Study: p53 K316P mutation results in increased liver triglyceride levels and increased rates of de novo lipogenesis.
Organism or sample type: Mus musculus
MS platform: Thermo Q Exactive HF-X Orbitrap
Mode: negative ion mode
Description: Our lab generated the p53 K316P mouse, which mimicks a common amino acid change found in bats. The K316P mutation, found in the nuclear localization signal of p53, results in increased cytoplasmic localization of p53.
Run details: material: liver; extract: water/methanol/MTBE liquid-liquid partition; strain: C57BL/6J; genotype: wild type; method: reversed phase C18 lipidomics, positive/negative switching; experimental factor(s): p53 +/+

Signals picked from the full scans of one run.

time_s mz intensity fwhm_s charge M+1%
492 469.0296 9.9e4 13 - -
494 396.9913 1.5e5 27 - -
494 348.9911 1.3e5 24 - -
494 403.0012 9.3e4 7 - -
495 762.5092 6.7e5 9 1 54
495 793.5039 3.5e5 13 - -
495 1665.9548 2.1e5 146 - -
495 356.9980 1.1e5 17 - -
495 332.9979 1.1e5 10 - -
497 758.4774 5.2e5 10 1 76
497 862.5406 5.2e5 6 - -
497 1265.9813 1.5e5 19 - -
498 842.5566 5.1e5 7 - -
498 302.2203 2.6e5 31 - -
498 374.9883 1.4e5 13 - -
498 394.9947 1.1e5 15 - -
500 862.5809 2.7e5 18 - -
500 306.9999 1.5e5 13 - -
500 452.0370 1.4e5 7 - -
500 409.3112 9.1e4 18 - -
501 887.5071 1.2e6 10 1 49
501 852.4817 8.8e5 12 1 55
501 955.4932 3.3e5 7 - -
501 904.4966 3.2e5 9 - -
501 918.4377 3.1e5 9 1 91
501 877.4788 2.7e5 10 - -
501 314.9874 1.5e5 29 - -
501 340.2034 1.4e5 22 - -
503 441.2530 1.7e5 19 - -
503 380.9974 1.6e5 7 - -
503 322.9934 1.4e5 20 - -
503 365.0042 1.2e5 16 - -
503 428.9972 1.1e5 16 - -
504 285.0166 4.4e5 46 - -
504 408.9917 1.6e5 26 - -
504 381.2322 1.5e5 36 - -
504 418.9944 1.4e5 10 - -
504 291.0070 9.1e4 20 - -
505 916.5331 1.0e6 7 - -
505 782.5346 3.9e5 9 - -
505 984.5206 2.9e5 7 - -
505 341.0039 2.2e5 26 - -
505 1135.7558 2.1e5 23 - -
505 304.9838 1.6e5 117 - -
505 389.0043 1.1e5 18 - -
507 903.5628 2.0e5 9 - -
507 267.1439 1.3e5 7 - -
510 772.5158 4.5e5 7 1 56
510 313.0480 1.6e5 16 - -
511 834.5088 1.0e6 6 1 41
511 652.4577 5.2e5 6 - -
511 890.5213 3.7e5 8 - -
513 1565.9602 3.2e5 17 - -
513 1799.1139 3.0e5 19 - -
513 437.0229 1.5e5 16 - -
514 966.5496 1.2e6 8 1 42
514 743.4890 1.0e6 11 1 34
514 814.5177 7.5e5 7 - -
514 1678.1083 7.3e5 7 1 137
514 302.2063 5.6e5 8 - -
514 1602.0747 5.2e5 7 1 99
514 841.5388 5.0e5 7 - -
514 960.5210 4.2e5 7 - -
514 780.5202 3.5e5 11 - -
515 745.5036 8.8e5 10 1 46
515 1703.1127 7.0e5 7 - -
515 907.5365 6.5e5 7 - -
515 236.9956 1.3e5 13 - -
517 810.5080 8.9e5 7 - -
517 1696.0813 7.3e5 8 1 73
517 924.5779 4.0e5 7 - -
517 473.2830 2.2e5 23 - -
517 405.0164 1.8e5 13 - -
517 440.9985 1.8e5 31 - -
518 710.4771 6.5e5 17 - -
518 1564.0401 6.1e5 6 1 76
518 836.5458 5.6e5 7 1 41
518 984.5209 5.5e5 8 1 75
518 1720.0780 4.7e5 7 1 115
518 813.5179 3.9e5 14 - -
518 852.5577 3.6e5 7 - -
518 1052.5091 2.5e5 11 - -
518 341.0038 1.9e5 11 - -
518 435.0235 1.8e5 69 - -
520 828.4812 7.5e5 7 - -
520 869.5194 4.5e5 7 - -
520 906.5048 3.6e5 20 - -
520 305.0227 1.3e5 7 - -
521 780.4823 4.9e5 7 1 47
522 769.5043 7.2e5 7 1 52
522 862.6068 4.1e5 10 - -
522 778.5045 3.3e5 5 - -
522 840.5116 3.2e5 8 - -
524 871.5497 4.0e5 5 - -
524 321.2108 1.5e5 5 - -
525 1601.0782 7.0e5 5 1 76
525 1678.1118 5.8e5 10 1 104
525 847.5497 3.4e5 5 - -
525 862.6266 3.1e5 11 - -
525 1799.1124 3.0e5 5 - -
526 891.5529 9.9e5 7 - -
526 1772.1102 8.4e5 5 1 144
526 1370.7789 8.2e5 7 1 73
526 1010.5366 7.2e5 8 1 62
526 901.5455 6.3e5 7 - -
526 719.5354 4.8e5 8 - -
526 1641.0756 3.2e5 7 - -
526 299.0687 2.7e5 68 - -
528 1629.0937 8.9e5 14 - -
528 216.9892 3.2e5 10 - -
529 1658.0393 8.0e5 7 1 100
529 812.5497 7.3e5 8 1 63
529 949.5051 4.5e5 7 - -
529 242.1759 3.5e5 14 - -
529 542.0892 2.8e5 44 - -
529 266.9865 2.7e5 21 - -
530 1521.9923 1.2e6 7 1 97
530 1514.0234 8.7e5 5 - -
530 906.4239 7.7e5 10 - -
530 845.4735 4.1e5 8 - -
530 1722.0997 3.9e5 15 1 146
530 845.5201 3.8e5 7 - -
530 368.9981 2.8e5 11 - -
530 1134.7519 2.7e5 19 - -
530 228.9893 2.2e5 11 - -
532 1608.0242 7.8e5 5 1 106
532 1151.7089 6.9e5 8 1 71
532 896.4682 6.3e5 10 - -
532 1564.0369 6.0e5 8 - -
532 327.2334 3.3e5 11 - -
533 632.4940 9.7e5 8 1 47
533 1672.0803 6.4e5 5 1 111
533 841.5346 5.9e5 5 - -
535 1407.0468 1.2e6 5 1 72
535 1628.0908 8.8e5 12 - -
535 818.5566 5.5e5 7 - -
536 627.5002 7.7e5 5 - -
537 840.5580 7.1e5 8 - -
539 1566.0611 9.5e5 21 1 87
540 1588.0483 7.0e5 4 - -
541 809.5087 9.0e5 5 - -
543 279.2333 9.2e5 7 - -
543 309.1743 7.8e5 9 - -
543 862.6103 5.5e5 23 - -
544 840.5323 8.8e5 9 - -
544 1562.0413 8.0e5 8 - -
545 339.2001 7.7e5 16 - -
545 1637.0638 7.6e5 12 - -
545 303.2334 6.5e5 11 - -
545 397.2270 4.5e5 17 - -
547 951.5226 9.7e5 9 - -
547 1648.0856 6.6e5 9 - -
548 1567.0641 7.1e5 11 - -
549 1586.0382 7.7e5 15 - -
549 353.2010 4.6e5 15 - -
551 441.0158 5.6e5 12 - -
552 901.5063 8.5e5 7 - -
552 686.4770 8.3e5 12 - -
553 843.5527 9.9e5 9 - -
553 1588.0565 7.7e5 13 - -
553 1660.1450 6.3e5 5 - -
553 1651.0963 5.1e5 7 - -
555 1595.0984 1.1e6 5 - -
555 1530.0554 1.0e6 8 1 107
555 266.1514 4.7e5 9 - -
555 259.0171 4.6e5 11 - -
556 810.5228 9.0e5 9 - -
556 1612.0525 8.5e5 7 - -
556 927.5217 7.2e5 9 - -
557 1476.0049 8.9e5 5 - -
557 721.4827 8.4e5 9 - -
557 1562.0371 5.5e5 5 - -
559 902.5931 5.7e5 5 - -
561 868.5351 7.7e5 7 - -
567 541.0860 9.8e5 100 - -
568 1647.1028 1.0e6 8 - -
568 719.4662 7.6e5 16 - -
569 1620.1223 1.0e6 5 - -
572 866.5490 7.6e5 5 - -
573 381.2322 1.1e6 5 - -
599 1599.1276 1.1e6 5 - -
601 311.1689 9.2e5 13 - -
603 283.2643 9.7e5 19 - -
603 810.1016 8.3e5 6 - -
604 1623.0639 1.1e6 10 - -
608 1606.1069 1.1e6 5 - -
608 325.1844 8.0e5 23 - -
609 293.1791 1.2e6 18 - -
609 1622.0594 1.2e6 8 - -
609 309.1744 9.1e5 11 - -
609 1603.0805 8.2e5 6 - -
609 230.0124 6.2e5 23 - -
610 1530.0520 1.2e6 6 - -
610 453.0334 7.7e5 15 - -
612 848.5452 1.2e6 17 1 67
612 701.5608 1.0e6 5 - -
613 699.4973 1.0e6 13 - -
613 682.0419 5.8e5 13 - -
614 1642.0997 7.5e5 9 - -
614 1573.1050 6.9e5 9 - -
615 870.5650 1.1e6 9 - -
615 1661.1589 7.5e5 6 - -
615 747.4980 6.5e5 14 - -
618 871.5686 1.1e6 6 - -
618 799.5509 1.1e6 5 - -
619 1491.0618 1.2e6 5 - -
619 761.5341 1.1e6 6 - -
619 1474.0583 7.3e5 5 - -
619 1480.0732 7.1e5 5 - -
619 1563.1248 5.6e5 6 - -
619 309.1743 4.8e5 6 - -
621 728.5609 1.1e6 6 1 46
621 1090.7527 7.0e5 17 - -
621 866.5934 5.8e5 8 - -
622 875.5673 1.1e6 5 - -
622 1478.8757 1.1e6 5 - -
623 541.0860 7.5e5 27 - -
623 1514.0530 4.3e5 5 - -
623 353.2008 4.0e5 5 - -
628 480.3099 1.0e6 9 - -
628 255.2332 9.6e5 8 - -
628 825.5506 8.8e5 14 - -
631 723.4963 8.6e5 9 - -
632 824.5458 8.8e5 5 - -
637 1607.1670 1.2e6 4 - -
644 764.5245 1.0e6 34 - -
646 1646.1357 1.1e6 8 - -
646 878.5944 1.0e6 16 - -
646 1648.1476 7.9e5 7 - -
648 840.5696 9.2e5 17 - -
648 801.5661 7.9e5 8 - -
649 732.5566 8.1e5 5 - -
650 702.5456 8.4e5 5 - -
650 864.5742 7.7e5 10 - -
650 1540.1407 4.3e5 10 - -
652 887.4648 1.0e6 5 1 84
652 815.6294 1.0e6 5 - -
652 671.4671 8.4e5 22 - -
653 1548.1004 9.9e5 7 - -
653 1593.1668 5.7e5 10 - -
653 724.5310 5.2e5 5 - -
653 933.6431 4.9e5 5 - -
654 1524.1054 1.1e6 10 1 100
654 781.6251 3.9e5 5 - -
655 762.5083 9.4e5 59 - -
657 701.5133 6.3e5 9 - -
657 852.5756 4.7e5 14 - -
657 672.4710 4.1e5 21 - -
657 1548.8785 3.6e5 5 - -
657 1585.1043 2.9e5 8 - -
658 1630.1821 1.1e6 5 1 120
658 1607.1796 1.1e6 5 - -
658 912.5958 9.6e5 5 1 62
658 904.5296 6.7e5 9 - -
658 673.4827 6.4e5 54 - -
658 914.4841 3.9e5 8 - -
658 739.5136 3.8e5 30 - -
658 540.0889 3.0e5 12 - -
658 1801.1182 3.0e5 9 - -
659 1558.0887 6.3e5 11 1 90
659 305.2490 5.5e5 5 - -
659 1486.9031 5.2e5 5 1 76
659 826.5178 3.7e5 9 - -
659 1134.7557 3.6e5 11 - -
659 913.4798 2.9e5 8 - -
659 341.0043 2.9e5 12 - -
659 829.5807 2.7e5 16 - -
659 725.5104 2.2e5 12 - -
659 391.0009 2.1e5 11 - -
661 1522.8645 8.2e5 5 1 75
661 1572.0967 6.4e5 11 1 92
661 1546.1206 6.4e5 4 1 130
661 814.5610 5.8e5 18 - -
661 888.6255 5.1e5 5 - -
661 204.9890 1.7e5 11 - -
662 1524.0825 1.1e6 4 1 99
662 1542.0816 9.8e5 7 1 84
662 218.7182 7.6e5 9 - -
662 827.5650 6.8e5 37 - -
662 309.1743 6.7e5 21 - -
662 464.3149 6.5e5 4 - -
662 1494.0897 5.6e5 7 1 74
662 1589.1698 5.1e5 11 - -
662 886.5183 4.9e5 5 - -
662 497.0956 2.3e5 13 - -
663 900.6368 1.1e6 5 - -
663 808.5080 5.3e5 8 1 43
663 863.5265 4.9e5 31 - -
663 297.1532 2.8e5 12 - -
665 674.5151 8.0e5 5 1 53
665 756.5929 5.3e5 9 - -
665 699.4985 4.6e5 40 - -
665 580.0495 4.3e5 53 - -
666 862.6117 7.5e5 13 - -
666 849.6236 5.4e5 5 - -
666 1159.7232 3.8e5 7 - -
667 1538.1539 6.1e5 7 1 101
667 1488.1316 3.2e5 5 1 81
667 485.2797 2.7e5 12 - -
669 1284.0186 1.0e6 5 - -
669 1540.1685 1.0e6 7 1 77
669 311.1691 9.7e5 16 - -
669 738.5096 8.5e5 28 - -
669 1590.1715 7.3e5 4 - -
669 266.1516 6.6e5 11 - -
669 1530.1467 5.0e5 5 1 125
669 866.5901 4.4e5 14 - -
669 508.3415 3.4e5 13 - -
669 1614.1662 3.3e5 8 - -
670 1544.1651 8.8e5 5 - -
670 1514.1526 8.4e5 7 1 70
670 1555.1515 8.2e5 7 - -
670 218.7155 8.1e5 11 - -
670 1739.2251 6.7e5 5 - -
670 1697.2529 4.8e5 8 - -
670 865.5797 4.5e5 7 - -
670 542.0892 4.1e5 22 - -
670 893.0418 3.9e5 30 - -
670 909.0377 3.4e5 36 - -
670 1565.1646 3.1e5 12 - -
670 266.9867 2.0e5 43 - -
671 849.5986 1.1e6 7 1 43
671 281.2490 5.5e5 7 - -
671 1664.1982 3.7e5 5 - -
671 1207.7198 3.1e5 9 - -
673 1711.2562 5.6e5 8 1 81
673 968.5848 4.0e5 8 - -
673 844.0683 3.7e5 46 - -
673 256.0252 3.1e5 52 - -
673 525.0183 2.7e5 15 - -
673 1551.1853 2.0e5 14 - -
674 1591.2400 8.2e5 7 1 84
674 440.9988 2.1e5 14 - -
674 435.0236 1.9e5 40 - -
675 812.5835 1.0e6 5 - -
675 662.5745 8.1e5 7 1 45
675 890.6297 8.0e5 5 - -
675 845.6337 6.1e5 5 - -
675 1640.3098 6.0e5 7 1 125
675 674.4854 3.5e5 43 - -
675 629.0395 2.5e5 13 - -
675 701.5129 2.5e5 20 - -
675 304.9835 2.1e5 12 - -
675 324.9904 1.6e5 26 - -
677 1500.9155 9.6e5 5 1 86
677 1589.2800 9.1e5 5 - -
677 564.5366 7.9e5 5 - -
677 1685.2427 7.9e5 7 1 98
677 793.6012 5.1e5 5 - -
677 616.5687 5.1e5 5 - -
677 218.7199 4.8e5 8 - -
677 649.0459 4.6e5 24 - -
677 1801.1226 2.5e5 31 - -
677 341.0039 2.1e5 31 - -
678 848.5954 7.6e5 7 - -
678 898.6355 7.3e5 12 - -
678 636.5579 6.2e5 5 - -
678 875.6162 5.2e5 8 - -
678 1503.1833 4.5e5 7 1 101
678 1635.2213 4.1e5 9 - -
678 590.5523 3.8e5 5 - -
678 888.5722 3.5e5 11 - -
678 994.5987 3.2e5 7 - -
678 540.0896 2.4e5 17 - -
679 1579.2183 1.1e6 8 1 96
679 1553.2023 9.2e5 7 1 86
679 1558.1770 8.7e5 7 1 99
679 1605.2344 6.4e5 9 1 130
679 1676.1842 4.8e5 8 - -
679 688.5900 4.2e5 11 1 53
679 1585.1979 4.0e5 8 - -
679 1211.7525 2.2e5 19 - -
681 1562.1132 1.1e6 5 1 84
681 892.6452 8.8e5 7 1 55
681 1249.8172 7.2e5 5 1 74
681 1265.8126 7.2e5 7 1 70
681 930.5478 6.5e5 5 1 50
681 1529.2021 5.5e5 8 1 109
681 879.5490 5.4e5 5 - -
681 852.5304 4.9e5 5 - -
681 1566.1460 3.9e5 8 - -
681 939.4954 3.5e5 7 - -
681 303.2336 3.5e5 7 - -
681 1532.1629 3.2e5 5 - -
681 1597.1892 3.1e5 5 - -
681 1516.1295 3.0e5 5 - -
681 1538.1151 2.8e5 8 - -
681 878.5336 2.7e5 5 - -
682 816.6154 8.0e5 9 1 69
682 786.5297 5.6e5 9 1 47
682 1490.1170 4.9e5 7 - -
682 695.5480 3.3e5 9 - -
682 1134.7536 2.8e5 28 - -
682 1588.1335 2.5e5 7 - -
682 531.0270 1.5e5 8 - -
682 372.9908 1.2e5 23 - -
683 855.5972 7.5e5 30 - -
683 698.5501 3.7e5 5 - -
683 802.5162 3.2e5 5 - -
683 829.5333 3.1e5 9 - -
